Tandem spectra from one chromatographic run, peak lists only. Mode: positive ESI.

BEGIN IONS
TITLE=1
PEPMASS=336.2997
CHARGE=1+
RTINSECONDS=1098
109.1249 38
121.1051 40
137.0035 40
150.0531 58
165.0663 60
168.1996 43
179.1005 58
180.2242 79
192.2260 46
208.1697 48
225.9542 78
230.9512 77
238.1789 98
276.2431 45
277.2549 43
278.1642 40
279.1570 47
280.1613 156
281.1875 56
293.3185 57
294.2082 74
300.2324 97
301.3663 40
305.3612 109
308.1079 51
318.2267 999
319.3187 419
334.1852 52
END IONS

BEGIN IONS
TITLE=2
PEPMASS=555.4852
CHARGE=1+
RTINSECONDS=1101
177.1033 65
243.2906 166
261.2642 256
278.2464 999
296.0330 37
326.3216 35
327.1877 76
328.1887 316
329.1632 186
361.3425 42
415.3090 513
423.4048 46
425.4154 34
467.4240 65
469.5107 34
471.2812 33
495.4625 142
496.4451 60
497.4172 193
498.3807 38
511.6906 35
512.3464 35
520.4063 45
537.4564 314
538.4536 383
539.5484 127
546.7996 187
547.5249 35
END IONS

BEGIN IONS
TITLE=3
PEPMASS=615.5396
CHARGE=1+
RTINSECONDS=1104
140.1432 177
348.2866 11
364.2813 18
390.2969 7
460.4116 45
461.4141 6
475.3986 13
476.4059 88
486.4265 8
501.4138 7
502.4195 46
503.4165 108
615.5414 999
END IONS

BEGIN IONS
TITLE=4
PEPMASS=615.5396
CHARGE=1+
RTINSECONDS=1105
140.0453 34
348.3806 22
364.3136 37
460.4729 82
475.4926 39
476.4793 364
477.4816 45
502.5394 200
503.5026 999
504.4737 133
END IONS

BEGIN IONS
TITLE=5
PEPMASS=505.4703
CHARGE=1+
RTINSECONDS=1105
104.1067 617
104.9290 206
105.0939 238
128.9531 646
166.0884 666
184.0734 360
212.8314 270
271.9735 238
279.7036 363
297.1206 271
342.8438 251
351.2441 236
365.2943 682
422.1551 999
424.3395 306
END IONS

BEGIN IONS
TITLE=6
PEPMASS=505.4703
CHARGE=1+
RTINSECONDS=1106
228.2457 86
243.1002 90
244.2296 59
262.2454 162
278.2408 500
279.2552 375
299.1609 97
312.3139 99
335.3723 98
365.3250 454
393.1953 461
394.2673 81
409.2676 88
418.3119 93
419.2903 96
422.1693 201
424.3741 71
433.3340 78
444.1851 72
446.4850 69
447.2534 132
448.5467 183
449.2578 158
450.2444 186
461.4699 63
488.1970 448
489.3141 999
497.3588 61
END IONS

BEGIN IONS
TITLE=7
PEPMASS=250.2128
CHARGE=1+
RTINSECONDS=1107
124.1202 124
153.0694 251
154.8146 114
223.9774 262
241.9873 999
250.2153 888
END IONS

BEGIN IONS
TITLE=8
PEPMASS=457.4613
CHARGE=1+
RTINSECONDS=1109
228.2047 529
229.1944 999
230.1757 516
439.4473 30
END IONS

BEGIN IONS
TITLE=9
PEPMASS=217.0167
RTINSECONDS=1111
95.1091 47
105.0149 52
109.1046 220
111.0582 202
119.0097 171
121.0710 293
123.1131 99
129.1557 59
133.0117 498
135.0683 268
137.1362 59
147.0559 651
149.0458 191
155.0431 893
157.1366 722
158.0189 73
159.1143 138
161.0598 675
171.0513 103
173.0468 979
174.0363 71
175.1156 806
176.0512 217
187.0352 37
188.2297 42
189.2001 401
198.0072 51
199.0963 999
END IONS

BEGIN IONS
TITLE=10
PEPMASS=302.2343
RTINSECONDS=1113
135.0243 27
145.1506 24
149.0882 51
150.1693 27
174.9460 49
180.0702 40
201.2514 30
203.1022 22
217.9310 59
228.2552 32
243.1715 29
244.2419 25
245.1471 24
256.1707 28
266.2297 23
267.1906 200
274.1588 27
275.2632 83
284.2528 224
285.1942 999
END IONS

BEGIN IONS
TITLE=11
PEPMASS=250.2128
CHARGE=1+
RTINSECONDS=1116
81.1101 80
109.1494 277
109.9587 198
111.9456 124
123.1351 349
136.0871 72
148.9860 76
150.0201 306
152.9820 89
156.0710 279
162.1197 190
165.1163 384
168.0563 168
170.9629 122
173.0099 98
176.1872 45
179.1523 185
185.9876 145
193.9052 132
207.1672 152
209.1204 67
219.9527 79
221.1661 639
222.1735 94
231.1872 999
233.2005 763
END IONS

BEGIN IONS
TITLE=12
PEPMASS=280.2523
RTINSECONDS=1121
123.0115 22
124.0147 24
137.0609 23
149.0768 25
151.0686 27
163.0826 34
164.0858 42
165.0734 36
170.0793 20
177.0963 21
178.1266 39
179.1135 26
184.0946 21
196.2131 20
210.1389 24
223.1503 27
224.1360 29
243.1602 41
244.1861 153
245.2021 382
262.2101 377
263.1874 999
END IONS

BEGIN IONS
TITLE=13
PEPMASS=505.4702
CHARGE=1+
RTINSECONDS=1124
112.8401 229
238.2841 207
364.2896 287
376.1764 376
407.7275 216
446.2724 999
455.0239 247
END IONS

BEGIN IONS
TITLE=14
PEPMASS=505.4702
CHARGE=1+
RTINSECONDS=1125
149.1675 48
163.1289 36
182.1785 27
191.1663 22
228.2166 91
243.2246 157
261.2410 290
278.2755 999
312.3286 24
363.2535 34
364.3008 206
391.3675 46
393.3707 25
406.3468 23
417.4520 66
424.4007 47
425.3066 27
445.2643 89
446.3871 321
447.4095 141
462.3118 23
469.4520 33
473.4304 38
477.5656 27
487.4571 394
488.3877 540
496.3468 25
496.9741 21
END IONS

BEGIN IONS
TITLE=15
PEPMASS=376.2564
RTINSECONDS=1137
123.1278 11
137.0877 11
209.1855 19
210.1083 16
248.1874 16
263.2311 13
270.2625 11
275.1854 20
292.2748 31
293.2198 176
294.2726 26
302.1428 101
303.0936 10
312.2892 14
316.2271 80
317.3213 20
319.2330 25
320.1974 57
321.1765 12
331.3582 12
333.3801 12
334.2204 11
341.2278 13
348.3766 14
357.1885 23
358.2850 215
359.2651 93
376.2604 999
END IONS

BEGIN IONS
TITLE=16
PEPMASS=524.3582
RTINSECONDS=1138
184.0730 999
185.0767 177
186.0775 120
506.3500 22
END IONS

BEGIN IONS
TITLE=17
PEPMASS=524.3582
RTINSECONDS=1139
184.0230 999
185.0050 216
186.0161 166
339.3031 26
478.4270 20
506.4174 632
507.4811 23
END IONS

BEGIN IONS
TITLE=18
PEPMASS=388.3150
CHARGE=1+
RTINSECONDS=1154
163.1271 43
175.0750 41
181.0933 39
226.2137 52
235.0598 111
249.2644 50
259.1239 42
265.0498 43
267.3067 54
275.1889 71
285.1060 38
303.2248 48
304.1939 76
317.3681 83
328.3038 240
329.3887 55
330.2078 48
332.3090 156
342.3044 49
344.3270 45
346.2202 43
347.3406 58
352.2475 138
353.2706 87
356.3596 96
370.3209 778
371.2591 999
372.1724 70
END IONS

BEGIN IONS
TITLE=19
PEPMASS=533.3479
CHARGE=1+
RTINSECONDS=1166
304.2327 86
305.2646 103
313.1684 111
339.3853 81
391.3227 110
392.3725 437
393.3365 83
413.2748 238
427.2168 97
431.2968 129
445.4281 109
448.5473 70
451.2821 103
457.4357 166
459.5030 165
473.4395 384
474.3711 167
475.3909 266
487.1014 178
488.3533 175
489.4886 99
490.7617 73
497.5227 67
514.5591 92
515.5577 999
516.5084 309
521.5042 94
524.9417 437
END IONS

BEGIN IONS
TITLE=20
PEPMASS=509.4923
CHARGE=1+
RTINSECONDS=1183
184.0722 999
220.2750 292
229.8974 235
241.2734 320
255.2499 753
256.2550 337
257.9242 223
285.9173 249
389.3077 620
404.2220 286
425.2980 264
428.3155 324
449.2982 344
453.2169 308
458.0920 311
458.4119 280
496.7695 314
END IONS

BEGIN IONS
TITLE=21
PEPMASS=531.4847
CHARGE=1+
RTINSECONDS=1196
243.1969 22
254.1646 216
261.1670 36
278.1896 332
389.2797 121
390.2978 999
471.2449 42
472.3370 124
473.2910 30
485.1464 35
513.4082 206
514.3740 57
END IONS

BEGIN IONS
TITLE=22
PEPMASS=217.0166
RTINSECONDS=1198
105.0892 54
111.0350 132
121.0884 77
129.0292 127
133.0745 33
135.0285 113
137.9297 22
138.9420 20
140.9357 22
143.0771 37
146.0709 61
147.0590 264
154.9581 674
157.0245 894
159.1386 46
161.0448 262
171.1107 25
173.0104 634
175.2094 453
176.0024 160
189.2169 201
199.1269 999
200.1010 35
217.0187 23
END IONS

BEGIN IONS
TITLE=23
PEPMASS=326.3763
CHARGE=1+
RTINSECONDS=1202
268.3378 34
284.2701 105
291.2785 43
298.3384 999
308.3384 179
309.2920 126
END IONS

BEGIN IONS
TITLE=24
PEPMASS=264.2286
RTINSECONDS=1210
95.0412 139
97.1145 136
109.0600 59
121.0974 64
123.1021 176
124.0897 73
127.0282 57
135.0312 556
136.0687 193
149.0271 415
150.1033 180
151.0674 212
152.1171 134
161.0971 129
163.1150 168
165.1116 171
166.0994 176
175.0243 530
176.0868 220
179.1115 95
180.2069 290
194.1543 321
208.1335 262
217.2201 72
222.2390 234
245.2090 999
246.2497 933
247.2713 136
END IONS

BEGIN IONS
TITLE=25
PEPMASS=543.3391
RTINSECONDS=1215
106.1079 72
128.9524 96
136.1742 57
283.2588 91
345.3606 66
399.8040 77
487.1603 999
520.3780 58
END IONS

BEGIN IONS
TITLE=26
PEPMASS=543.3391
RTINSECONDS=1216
255.0496 49
290.0617 60
293.2430 44
295.2432 47
315.2049 66
316.0715 44
349.3154 73
371.2809 68
430.9852 46
439.3965 60
455.4247 44
458.3179 243
482.4339 123
483.4110 167
484.2836 84
485.3428 187
487.2014 999
490.8701 48
497.1888 49
498.7765 68
499.5492 96
508.3316 114
511.2647 48
524.5140 71
525.4208 503
526.3259 242
534.2910 160
535.1185 104
END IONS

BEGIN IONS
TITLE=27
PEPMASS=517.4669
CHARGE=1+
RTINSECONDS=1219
98.0926 333
124.0249 380
128.9056 375
184.0734 820
184.8903 375
237.2057 331
238.1418 999
370.8353 397
387.1720 716
413.3661 403
429.3663 431
443.2333 756
END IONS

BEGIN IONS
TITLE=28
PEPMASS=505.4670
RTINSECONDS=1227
95.0171 70
122.9266 63
128.9529 271
130.8477 71
184.0729 999
198.9738 160
209.2551 82
264.2299 91
279.9534 61
298.8986 72
309.8722 64
357.4146 65
432.2343 152
446.2697 115
462.2572 117
465.1427 74
485.0773 74
END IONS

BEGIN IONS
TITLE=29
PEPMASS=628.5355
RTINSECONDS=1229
460.4109 143
473.3824 21
583.5159 999
598.5403 29
628.5369 584
END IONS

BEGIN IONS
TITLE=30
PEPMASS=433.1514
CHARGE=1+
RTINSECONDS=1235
159.0691 33
171.1200 25
187.0723 21
215.1356 114
223.0586 92
245.0124 100
271.2273 106
279.1165 345
321.0699 315
335.2220 865
377.1252 999
377.7274 33
398.3871 22
415.3583 25
416.3857 62
END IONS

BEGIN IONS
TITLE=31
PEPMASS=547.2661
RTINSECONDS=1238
220.9296 111
233.1323 38
292.2006 62
293.3089 83
311.2096 37
377.1500 49
401.3221 56
419.5097 39
427.3419 74
431.4325 34
433.2053 47
459.4644 63
462.0838 69
473.3000 45
487.3282 80
488.2707 40
489.3650 265
490.3908 408
491.2604 999
496.9312 82
501.5012 48
503.5509 43
511.2365 34
515.6043 37
524.7353 75
528.6354 128
529.4926 808
530.4855 348
END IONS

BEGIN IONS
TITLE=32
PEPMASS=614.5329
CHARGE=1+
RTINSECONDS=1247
139.9642 39
363.2473 36
460.4381 113
475.3999 312
476.4409 42
501.4586 103
502.4304 999
503.4003 158
542.6166 27
597.5418 46
599.5847 22
END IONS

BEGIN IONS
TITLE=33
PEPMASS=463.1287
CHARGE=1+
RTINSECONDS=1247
96.8696 355
109.1007 565
110.0612 334
126.1551 386
128.9530 999
208.2164 371
255.2264 383
403.3184 468
END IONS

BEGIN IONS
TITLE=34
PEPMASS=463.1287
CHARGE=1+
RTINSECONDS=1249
249.3089 39
255.2010 72
291.3348 60
297.3426 64
304.3094 36
305.2883 43
306.3015 43
321.3757 76
333.3302 80
335.3530 34
341.3581 83
375.2965 45
378.3406 37
379.2792 41
389.2981 40
399.4028 43
400.2392 41
403.3921 266
404.1728 47
405.3533 211
407.3729 115
417.4683 42
419.4145 110
427.4018 132
444.5397 191
445.4973 999
446.3689 570
447.3108 42
END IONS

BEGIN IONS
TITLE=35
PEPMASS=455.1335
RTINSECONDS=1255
199.0750 69
209.0386 57
213.1641 148
223.0736 54
256.0845 60
309.3167 79
314.3329 58
325.1884 72
333.2413 107
341.3975 57
367.2748 82
369.7231 62
373.3080 210
375.2412 333
379.2910 62
391.2820 140
392.2883 58
395.2934 195
396.2426 121
397.3734 117
399.2605 131
409.4713 70
410.4250 62
419.3069 66
436.3702 230
437.3099 999
438.4384 335
446.7407 174
END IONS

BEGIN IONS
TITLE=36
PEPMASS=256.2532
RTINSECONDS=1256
96.0901 21
109.1461 26
123.1191 23
124.0444 29
128.0493 20
129.1369 27
136.0443 25
143.0329 21
150.1234 32
151.1042 20
157.0820 29
164.0843 33
165.0884 26
171.2010 29
185.1768 23
200.1642 25
219.1847 76
220.1877 290
221.1686 528
238.1986 545
239.1974 999
END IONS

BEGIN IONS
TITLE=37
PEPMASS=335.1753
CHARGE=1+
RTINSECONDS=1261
109.1076 85
137.0903 53
149.0817 42
159.1731 46
193.1013 63
195.1291 64
203.1930 42
205.1007 67
207.1505 49
209.1455 41
213.2053 66
215.1180 48
221.2587 46
223.0414 303
233.0826 41
243.1598 515
247.2658 42
251.2687 93
261.1873 56
263.2203 42
271.1978 315
277.0989 162
279.1202 999
281.2284 83
289.3061 62
299.3399 102
317.2879 807
318.2139 57
END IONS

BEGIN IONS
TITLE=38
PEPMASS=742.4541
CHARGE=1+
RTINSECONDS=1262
367.2955 257
373.0628 252
449.3116 244
489.1802 328
502.4903 266
505.1917 603
511.7646 730
526.5258 266
558.7869 298
570.2012 272
620.4014 391
639.2136 403
640.4968 594
644.4662 547
657.3133 776
660.3528 248
670.8997 294
681.6849 444
683.5316 854
684.3676 612
688.1146 395
698.4826 333
707.6302 286
710.5484 257
712.1138 451
724.4786 999
725.2558 500
726.4951 315
END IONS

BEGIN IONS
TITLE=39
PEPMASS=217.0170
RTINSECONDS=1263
95.1157 27
111.1001 70
114.1320 47
119.1417 28
129.0377 33
133.0722 102
135.1753 41
137.0961 22
147.1145 83
149.0894 29
155.1178 406
157.1748 999
158.0826 40
159.1896 75
161.1274 52
173.0988 379
173.8668 34
175.0788 180
175.9744 171
189.1341 79
198.2122 82
199.1270 453
200.1346 53
END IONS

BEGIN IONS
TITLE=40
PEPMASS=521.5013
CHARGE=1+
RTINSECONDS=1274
242.2274 128
245.1444 68
263.1632 160
280.2142 999
349.3078 29
461.3299 41
463.3107 41
485.4353 23
503.4126 101
504.3872 76
END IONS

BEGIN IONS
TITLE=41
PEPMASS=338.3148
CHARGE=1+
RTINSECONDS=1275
186.0675 100
191.1257 70
195.0683 66
198.1250 70
200.0164 79
209.1037 65
211.9726 249
226.0922 370
237.0611 58
240.1539 129
242.1401 94
253.9660 135
262.2111 65
266.2921 105
268.1665 298
277.3009 76
278.2663 119
280.2406 66
281.2391 92
282.2546 224
292.3512 106
296.1900 134
302.2150 100
303.3186 119
306.3724 72
310.1375 112
320.2516 999
321.2439 371
END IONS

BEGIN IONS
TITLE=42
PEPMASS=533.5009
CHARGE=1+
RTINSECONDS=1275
104.1067 373
110.8923 67
128.9526 118
146.9817 223
155.9116 68
189.8196 59
218.7832 63
239.2467 72
242.2262 71
256.2244 64
279.3249 61
285.1979 71
321.6667 64
328.2975 149
366.2632 69
473.2701 87
474.2667 999
END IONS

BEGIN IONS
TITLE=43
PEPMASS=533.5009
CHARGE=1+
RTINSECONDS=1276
237.1918 27
245.2003 74
254.2156 515
263.2424 111
280.2260 999
459.3654 23
473.4753 52
474.3330 88
475.3432 31
515.4781 109
516.5587 90
524.8658 39
END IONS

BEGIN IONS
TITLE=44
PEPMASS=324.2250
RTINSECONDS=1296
86.0317 47
109.0555 111
123.0777 74
125.0950 62
151.1528 72
170.1502 64
181.1668 101
184.1308 79
191.1152 82
192.1972 76
212.1641 92
226.2392 68
249.1968 52
250.1468 58
254.2962 101
264.2689 65
265.2666 120
266.2261 132
268.2344 272
279.2119 54
282.3458 532
287.2420 60
288.2827 156
289.2121 74
296.3183 207
305.2837 179
306.2703 999
307.3190 264
END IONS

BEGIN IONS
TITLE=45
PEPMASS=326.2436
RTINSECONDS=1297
95.0850 43
97.1010 19
109.1008 38
123.1167 27
197.1895 21
266.9888 18
267.2677 65
280.2990 42
298.3098 893
308.2942 35
326.2451 999
END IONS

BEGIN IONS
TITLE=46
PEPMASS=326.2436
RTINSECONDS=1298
137.0924 20
267.2103 23
283.3325 26
284.2968 20
290.3172 34
291.2595 38
298.3297 999
308.3185 250
309.2917 100
END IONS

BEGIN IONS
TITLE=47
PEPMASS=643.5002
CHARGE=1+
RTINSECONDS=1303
377.2527 62
378.2602 22
445.3153 382
475.3130 56
489.3773 109
501.3774 41
531.3752 697
557.4393 165
643.4988 999
END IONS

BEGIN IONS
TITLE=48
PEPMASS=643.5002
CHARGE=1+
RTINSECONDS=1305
378.3067 51
445.3364 117
475.3085 37
489.4070 23
501.3820 37
531.3785 999
557.5382 123
613.6667 26
END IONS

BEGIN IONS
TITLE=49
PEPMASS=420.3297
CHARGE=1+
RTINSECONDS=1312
171.0865 612
266.2823 248
403.2404 999
END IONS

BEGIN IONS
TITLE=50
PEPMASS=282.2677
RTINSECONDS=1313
136.0134 21
137.0555 21
142.0288 26
143.0339 20
149.0390 23
152.0719 22
166.0883 27
170.1182 28
171.0834 26
184.1085 24
185.1020 37
198.1447 21
222.1828 37
245.2383 39
246.1996 460
247.1902 283
263.2472 42
264.2198 999
265.2040 595
END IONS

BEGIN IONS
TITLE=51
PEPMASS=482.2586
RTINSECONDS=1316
104.1067 911
167.9795 353
184.0730 128
421.2081 978
421.2679 21
439.2192 31
482.2604 999
END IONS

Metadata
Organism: Homo sapiens
Acquired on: LTQ Orbitrap Velos
Preparation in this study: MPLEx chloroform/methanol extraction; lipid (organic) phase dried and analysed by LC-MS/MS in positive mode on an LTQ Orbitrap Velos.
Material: Calu-3 2B4 cells
Method: lipidomics, positive mode
Time: 12 hours
Treatment: icMERS-CoV infection
Dataset: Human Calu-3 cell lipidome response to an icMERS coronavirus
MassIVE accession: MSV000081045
